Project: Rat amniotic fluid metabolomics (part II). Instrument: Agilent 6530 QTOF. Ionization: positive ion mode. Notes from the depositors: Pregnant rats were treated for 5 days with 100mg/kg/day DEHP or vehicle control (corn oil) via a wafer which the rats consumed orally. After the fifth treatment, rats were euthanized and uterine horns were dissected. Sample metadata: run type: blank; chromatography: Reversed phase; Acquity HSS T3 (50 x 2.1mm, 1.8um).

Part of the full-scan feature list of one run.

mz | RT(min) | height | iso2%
515.263 | 4.09 | 9.7e3 | 7
285.101 | 4.09 | 7.7e3 | -
60.082 | 4.10 | 9.1e3 | -
195.113 | 4.13 | 9.5e3 | -
222.429 | 4.17 | 4.7e3 | -
333.137 | 4.17 | 4.2e3 | -
627.320 | 4.18 | 1.3e4 | 8
314.165 | 4.18 | 7.6e3 | -
202.085 | 4.18 | 3.8e3 | -
309.682 | 4.19 | 1.2e4 | -
253.143 | 4.21 | 2.5e4 | -
203.055 | 4.21 | 5.1e3 | -
505.277 | 4.21 | 4.8e3 | -
320.854 | 4.22 | 6.3e3 | -
265.025 | 4.22 | 5.4e3 | -
194.116 | 4.23 | 8.7e3 | -
136.073 | 4.24 | 1.3e4 | -
114.091 | 4.24 | 1.1e4 | -
272.047 | 4.26 | 5.2e3 | -
261.145 | 4.28 | 2.0e4 | -
211.057 | 4.28 | 1.0e4 | -
250.065 | 4.28 | 5.7e3 | -
175.034 | 4.29 | 1.0e4 | -
251.071 | 4.30 | 1.1e4 | -
215.023 | 4.30 | 9.5e3 | -
226.017 | 4.30 | 4.9e3 | -
267.043 | 4.30 | 3.9e3 | -
321.063 | 4.30 | 3.6e3 | -
193.095 | 4.32 | 1.4e4 | -
135.102 | 4.33 | 7.5e3 | -
158.117 | 4.35 | 1.9e4 | -
147.057 | 4.36 | 1.3e4 | -
203.054 | 4.40 | 2.4e4 | -
225.104 | 4.40 | 6.7e3 | -
416.862 | 4.43 | 7.7e3 | -
227.175 | 4.45 | 1.5e4 | -
231.170 | 4.45 | 1.4e4 | 4
97.037 | 4.45 | 5.6e3 | -
198.045 | 4.46 | 1.0e4 | -
132.004 | 4.50 | 3.8e3 | -
247.172 | 4.54 | 8.2e3 | -
248.118 | 4.56 | 3.8e3 | -
267.146 | 4.57 | 4.3e3 | -
239.643 | 4.57 | 4.0e3 | -
337.105 | 4.58 | 5.3e3 | -
132.102 | 4.58 | 4.1e3 | -
205.793 | 4.63 | 6.6e3 | -
308.183 | 4.64 | 3.9e3 | -
233.065 | 4.67 | 5.9e3 | -
242.063 | 4.68 | 3.9e3 | -
215.024 | 4.69 | 1.0e4 | -
175.034 | 4.69 | 9.1e3 | -
226.017 | 4.69 | 5.1e3 | -
321.063 | 4.69 | 4.7e3 | -
189.532 | 4.69 | 3.9e3 | -
267.044 | 4.69 | 3.8e3 | -
251.071 | 4.70 | 1.2e4 | -
257.037 | 4.70 | 4.4e3 | -
275.111 | 4.71 | 4.9e3 | -
153.029 | 4.71 | 3.7e3 | -
333.707 | 4.72 | 1.8e4 | -
377.223 | 4.74 | 1.0e4 | -
251.818 | 4.75 | 7.9e3 | -
259.041 | 4.77 | 6.6e3 | -
196.041 | 4.77 | 4.8e3 | -
155.013 | 4.78 | 1.5e4 | -
345.850 | 4.78 | 7.9e3 | -
218.015 | 4.78 | 7.8e3 | -
325.685 | 4.78 | 6.4e3 | -
113.986 | 4.78 | 5.0e3 | -
403.205 | 4.78 | 4.0e3 | -
537.774 | 4.78 | 1.1e4 | -
273.382 | 4.78 | 7.4e3 | -
269.143 | 4.78 | 6.7e3 | -
545.757 | 4.78 | 5.0e3 | -
273.634 | 4.78 | 3.7e3 | -
346.181 | 4.79 | 4.2e3 | -
162.056 | 4.79 | 3.8e3 | -
549.264 | 4.80 | 3.7e3 | -
548.765 | 4.82 | 7.6e3 | -
347.722 | 4.83 | 4.4e3 | -
232.151 | 4.83 | 1.3e4 | -
239.148 | 4.83 | 5.1e3 | -
266.139 | 4.84 | 3.6e3 | -
183.099 | 4.85 | 6.7e3 | -
412.740 | 4.89 | 1.1e4 | -
284.140 | 4.89 | 8.9e3 | -
276.163 | 4.89 | 5.5e3 | -
339.202 | 4.94 | 5.8e3 | -
265.798 | 4.94 | 4.8e3 | -
277.133 | 5.01 | 5.4e3 | -
295.130 | 5.02 | 2.2e4 | -
167.013 | 5.05 | 1.2e4 | -
172.977 | 5.06 | 1.5e4 | -
132.004 | 5.06 | 3.8e3 | -
126.984 | 5.09 | 7.6e3 | -
280.155 | 5.10 | 5.3e3 | -
192.106 | 5.14 | 4.9e3 | -
130.051 | 5.19 | 3.8e3 | -
173.138 | 5.24 | 1.7e4 | -
263.647 | 5.24 | 7.0e3 | -
201.133 | 5.24 | 2.1e4 | -
510.309 | 5.24 | 5.3e3 | -
351.862 | 5.24 | 4.0e3 | -
182.995 | 5.25 | 4.2e3 | -
462.264 | 5.26 | 4.0e3 | -
93.055 | 5.29 | 9.3e3 | -
273.075 | 5.30 | 5.7e3 | -
138.063 | 5.31 | 1.5e4 | -
120.053 | 5.31 | 1.3e4 | -
206.058 | 5.32 | 7.3e3 | -
274.083 | 5.33 | 4.4e3 | -
309.031 | 5.34 | 7.1e3 | 8
232.995 | 5.35 | 1.1e4 | -
226.978 | 5.36 | 4.1e3 | -
194.127 | 5.39 | 3.8e3 | -
229.103 | 5.41 | 3.6e3 | -
337.113 | 5.42 | 4.7e3 | -
126.992 | 5.43 | 7.1e3 | -
182.992 | 5.44 | 4.4e3 | -
351.858 | 5.45 | 8.4e3 | -
110.016 | 5.47 | 4.4e3 | -
291.149 | 5.48 | 1.0e4 | -
265.159 | 5.49 | 1.1e4 | -
61.011 | 5.49 | 4.6e3 | -
309.025 | 5.54 | 4.5e3 | 10
414.740 | 5.57 | 1.9e4 | -
315.864 | 5.69 | 6.4e3 | -
312.142 | 5.71 | 1.4e4 | -
312.475 | 5.71 | 6.7e3 | -
459.725 | 5.71 | 4.6e3 | -
467.707 | 5.71 | 3.9e3 | -
378.225 | 5.72 | 4.7e3 | -
351.686 | 5.74 | 9.4e3 | -
271.120 | 5.81 | 3.6e3 | -
129.983 | 5.85 | 3.7e3 | -
560.743 | 5.86 | 1.0e4 | -
279.041 | 5.87 | 1.4e4 | -
158.048 | 5.87 | 1.2e4 | -
137.535 | 5.87 | 8.7e3 | -
217.071 | 5.87 | 6.9e3 | -
138.065 | 5.87 | 5.0e3 | -
320.068 | 5.87 | 5.0e3 | -
234.575 | 5.87 | 4.4e3 | -
319.137 | 5.89 | 6.6e3 | -
283.176 | 5.99 | 1.2e4 | -
367.131 | 5.99 | 4.3e3 | -
143.999 | 5.99 | 3.5e3 | -
161.066 | 6.00 | 8.6e3 | 11
300.202 | 6.00 | 4.8e3 | -
323.700 | 6.02 | 3.9e3 | -
500.266 | 6.06 | 1.6e4 | -
375.453 | 6.06 | 1.3e4 | -
375.703 | 6.06 | 9.5e3 | -
378.209 | 6.07 | 1.4e4 | -
245.187 | 6.08 | 2.5e4 | -
378.711 | 6.09 | 7.1e3 | -
319.167 | 6.14 | 4.9e3 | -
129.983 | 6.14 | 3.7e3 | -
559.310 | 6.15 | 5.4e3 | -
263.141 | 6.17 | 1.5e4 | -
407.194 | 6.17 | 1.2e4 | 6
196.063 | 6.20 | 8.2e3 | -
391.715 | 6.21 | 3.8e3 | -
415.197 | 6.26 | 6.2e3 | -
194.118 | 6.27 | 4.9e3 | -
114.128 | 6.32 | 1.3e4 | -
171.100 | 6.34 | 5.7e3 | -
319.183 | 6.35 | 4.3e3 | -
385.127 | 6.35 | 4.2e3 | -
421.257 | 6.38 | 1.0e4 | -
274.630 | 6.38 | 6.0e3 | -
375.190 | 6.38 | 4.9e3 | -
255.657 | 6.39 | 1.4e4 | -
90.056 | 6.42 | 1.4e4 | -
318.146 | 6.43 | 1.3e4 | -
508.289 | 6.43 | 1.2e4 | -
597.337 | 6.43 | 1.1e4 | 11
290.168 | 6.43 | 5.4e3 | -
211.131 | 6.55 | 4.7e3 | -
668.373 | 6.57 | 1.7e4 | 9
353.665 | 6.57 | 1.7e4 | -
236.113 | 6.57 | 9.8e3 | -
401.186 | 6.58 | 1.4e4 | -
690.352 | 6.58 | 4.2e3 | -
390.195 | 6.59 | 1.2e4 | -
779.381 | 6.59 | 9.9e3 | 12
369.132 | 6.59 | 4.8e3 | -
329.139 | 6.59 | 3.5e3 | -
265.788 | 6.60 | 1.2e4 | -
398.177 | 6.61 | 6.9e3 | -
259.086 | 6.62 | 3.8e3 | -
116.070 | 6.62 | 3.6e3 | -
742.353 | 6.63 | 7.3e3 | 13
139.112 | 6.63 | 6.3e3 | -
390.671 | 6.64 | 8.1e3 | -
220.134 | 6.64 | 6.1e3 | -
391.167 | 6.64 | 3.5e3 | -
340.200 | 6.64 | 6.3e3 | -
143.998 | 6.67 | 3.7e3 | -
